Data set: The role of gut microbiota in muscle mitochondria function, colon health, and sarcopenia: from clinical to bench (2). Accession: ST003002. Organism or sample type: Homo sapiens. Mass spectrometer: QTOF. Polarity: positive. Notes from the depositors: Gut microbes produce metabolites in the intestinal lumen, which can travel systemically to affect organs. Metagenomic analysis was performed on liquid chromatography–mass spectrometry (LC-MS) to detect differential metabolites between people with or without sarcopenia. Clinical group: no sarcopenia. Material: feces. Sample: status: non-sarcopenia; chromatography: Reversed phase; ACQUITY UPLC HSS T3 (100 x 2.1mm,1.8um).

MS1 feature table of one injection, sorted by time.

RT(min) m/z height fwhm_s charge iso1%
0.27 158.964 3.2e2 9 - -
0.31 959.959 2.8e2 9 - -
0.49 959.960 2.7e2 3 - -
0.63 158.964 3.0e2 15 - -
0.68 322.986 1.3e3 2 1 34
0.68 102.091 7.5e2 4 - -
0.68 329.007 4.7e2 2 - -
0.68 188.176 4.2e2 2 - -
0.69 420.963 1.6e3 2 - -
0.69 327.904 1.2e3 2 - -
0.69 404.989 1.2e3 2 - -
0.69 285.894 7.9e2 2 - -
0.69 422.961 5.9e2 2 - -
0.69 406.989 4.6e2 2 - -
0.70 600.942 1.6e3 2 - -
0.70 344.980 1.4e3 2 - -
0.70 502.966 1.1e3 2 - -
0.70 362.953 9.0e2 2 - -
0.70 602.941 8.9e2 2 - -
0.70 139.915 6.8e2 2 - -
0.70 141.100 4.5e2 2 - -
0.70 346.979 2.9e2 2 - -
0.71 458.931 8.4e2 2 - -
0.72 250.095 9.8e2 2 - -
0.72 183.053 8.9e2 2 - -
0.73 167.079 8.7e2 2 - -
0.73 146.165 7.8e2 2 - -
0.73 236.079 6.6e2 2 - -
0.73 296.066 1.6e3 2 - -
0.73 271.105 1.4e3 2 - -
0.73 303.155 8.2e2 4 - -
0.73 319.150 6.7e2 4 - -
0.76 188.175 1.3e3 2 - -
0.76 206.025 1.1e3 2 - -
0.77 187.113 1.3e3 2 - -
0.77 200.068 1.0e3 3 - -
0.78 170.057 1.0e3 2 - -
0.78 168.100 8.7e2 2 - -
0.79 74.097 1.6e3 2 - -
0.79 118.123 8.2e2 2 - -
0.79 176.165 7.6e2 2 - -
0.79 148.133 6.7e2 2 - -
0.79 129.139 4.6e2 2 - -
0.79 294.233 4.4e2 2 - -
0.80 341.241 1.1e3 3 - -
0.80 108.081 8.4e2 2 - -
0.81 179.147 7.8e2 4 - -
0.81 162.112 7.4e2 4 - -
0.81 212.140 6.9e2 3 - -
0.82 291.215 6.3e2 4 - -
0.82 152.091 4.7e2 2 - -
0.82 188.127 4.6e2 3 - -
0.83 111.092 1.6e3 3 - -
0.83 60.056 1.5e3 5 - -
0.83 78.035 8.8e2 4 - -
0.83 297.181 7.6e2 3 - -
0.83 303.214 1.4e3 3 - -
0.83 128.107 1.2e3 3 - -
0.83 155.082 1.1e3 4 - -
0.83 174.112 1.1e3 3 - -
0.83 81.045 7.8e2 3 - -
0.83 114.067 5.7e2 2 - -
0.83 93.058 5.7e2 3 - -
0.83 70.066 4.6e2 3 - -
0.84 166.087 1.2e3 3 - -
0.84 118.086 1.1e3 3 - -
0.84 321.224 8.9e2 2 - -
0.84 187.108 5.5e2 3 - -
0.84 172.133 5.2e2 2 - -
0.84 182.117 4.3e2 3 - -
0.85 101.060 1.3e3 4 - -
0.85 125.107 1.2e3 3 - -
0.85 228.160 1.1e3 2 - -
0.85 281.172 1.0e3 3 - -
0.85 184.133 9.3e2 2 - -
0.85 149.107 5.9e2 2 - -
0.85 192.123 4.0e2 2 - -
0.86 230.186 8.7e2 4 - -
0.86 246.109 8.1e2 3 - -
0.87 230.114 8.1e2 3 - -
0.87 116.070 7.4e2 4 - -
0.87 290.090 5.3e2 3 - -
0.87 295.187 4.7e2 3 - -
0.87 212.077 3.1e2 2 - -
0.88 145.098 4.8e2 5 - -
0.88 81.991 1.4e3 6 - -
0.89 122.500 1.6e3 6 - -
0.89 385.030 1.5e3 3 1 25
0.89 240.987 1.4e3 2 - -
0.89 83.493 1.4e3 5 - -
0.89 74.479 1.2e3 6 - -
0.89 225.010 1.2e3 3 - -
0.89 122.003 1.1e3 6 - -
0.89 117.022 1.0e3 4 - -
0.89 401.003 1.0e3 2 - -
0.89 317.040 7.8e2 3 - -
0.89 146.165 7.5e2 2 - -
0.89 307.015 5.4e2 2 - -
0.89 101.999 4.4e2 4 - -
0.89 119.118 4.3e2 2 - -
0.90 156.149 1.3e3 2 - -
0.90 334.978 1.1e3 3 - -
0.90 333.017 9.9e2 5 - -
0.90 412.992 8.5e2 2 - -
0.90 180.981 8.1e2 5 - -
0.90 256.964 7.1e2 2 - -
0.90 103.123 6.5e2 2 - -
0.90 116.977 5.8e2 3 - -
0.90 75.482 4.1e2 4 - -
0.90 131.010 3.9e2 3 - -
0.90 75.982 3.8e2 4 - -
0.90 91.504 3.6e2 4 - -
0.90 84.959 3.3e2 4 - -
0.91 200.175 9.8e2 3 - -
0.91 130.513 6.7e2 5 - -
0.92 202.191 1.4e3 3 - -
0.93 102.970 5.5e2 4 - -
0.93 214.981 5.0e2 5 - -
0.93 116.107 4.5e2 4 - -
0.93 137.070 4.1e2 2 - -
0.93 119.001 2.9e2 3 - -
0.93 351.975 1.1e3 6 1 26
0.93 276.981 8.5e2 6 - -
0.93 185.140 7.7e2 3 - -
0.93 255.217 5.5e2 4 - -
0.93 189.124 4.1e2 7 - -
0.93 70.065 3.8e2 2 - -
0.93 115.087 3.2e2 2 - -
0.93 243.997 2.7e2 2 - -
0.94 242.000 1.3e3 5 - -
0.94 229.129 1.2e3 2 - -
0.94 98.993 9.0e2 5 - -
0.94 246.180 7.3e2 4 - -
0.94 124.076 7.1e2 2 - -
0.94 152.071 7.0e2 3 - -
0.94 179.964 5.8e2 4 - -
0.94 213.124 5.7e2 2 - -
0.94 118.123 5.5e2 2 - -
0.94 169.097 5.3e2 2 - -
0.94 98.496 4.7e2 5 - -
0.94 102.091 4.6e2 4 - -
0.94 144.102 4.0e2 8 - -
0.94 198.967 3.5e2 3 - -
0.95 257.978 1.3e3 5 - -
0.95 114.091 1.3e3 3 - -
0.95 135.092 9.9e2 4 - -
0.95 143.118 7.8e2 2 - -
0.95 292.959 7.7e2 5 - -
0.95 100.076 7.2e2 3 - -
0.95 242.161 7.1e2 2 - -
0.95 194.962 6.8e2 5 - -
0.95 51.477 6.6e2 4 - -
0.95 114.066 6.2e2 2 - -
0.95 289.148 5.4e2 2 - -
0.95 137.503 4.3e2 5 - -
0.95 219.133 4.3e2 3 - -
0.95 204.087 4.2e2 3 - -
0.95 150.951 3.3e2 2 - -
0.95 246.109 3.3e2 3 - -
0.96 118.086 1.5e3 2 - -
0.96 61.011 1.2e3 7 - -
0.96 186.087 1.1e3 4 - -
0.96 329.988 8.5e2 3 - -
0.96 105.981 7.0e2 3 - -
0.96 65.994 7.0e2 5 - -
0.96 144.989 6.9e2 2 - -
0.96 209.964 6.2e2 3 - -
0.96 138.000 5.5e2 5 - -
0.96 270.976 4.3e2 3 - -
0.96 62.019 3.5e2 2 - -
0.97 108.081 1.2e3 4 - -
0.97 251.114 5.2e2 2 - -
0.98 81.045 1.0e3 3 - -
0.98 289.235 8.6e2 4 - -
0.98 212.099 5.3e2 5 - -
0.98 101.060 1.1e3 5 - -
0.98 273.203 7.7e2 5 - -
0.98 268.160 2.8e2 2 - -
0.99 319.259 1.3e3 2 - -
0.99 269.234 8.5e2 2 - -
0.99 182.116 4.2e2 3 - -
0.99 286.199 4.0e2 4 - -
1.00 357.179 1.2e3 2 - -
1.00 228.077 1.1e3 3 - -
1.00 261.203 5.3e2 6 - -
1.00 96.056 4.7e2 3 - -
1.01 306.090 7.1e2 4 - -
1.01 166.087 6.3e2 4 - -
1.01 172.134 3.9e2 3 - -
1.02 123.092 7.4e2 2 - -
1.02 144.138 6.0e2 2 - -
1.04 167.116 1.0e3 3 - -
1.04 155.082 9.9e2 3 - -
1.05 175.144 8.1e2 3 - -
1.05 305.230 7.0e2 6 - -
1.05 258.993 6.0e2 5 - -
1.05 184.134 5.4e2 5 - -
1.05 98.060 5.3e2 2 - -
1.06 137.107 1.5e3 4 - -
1.06 148.097 5.7e2 2 - -
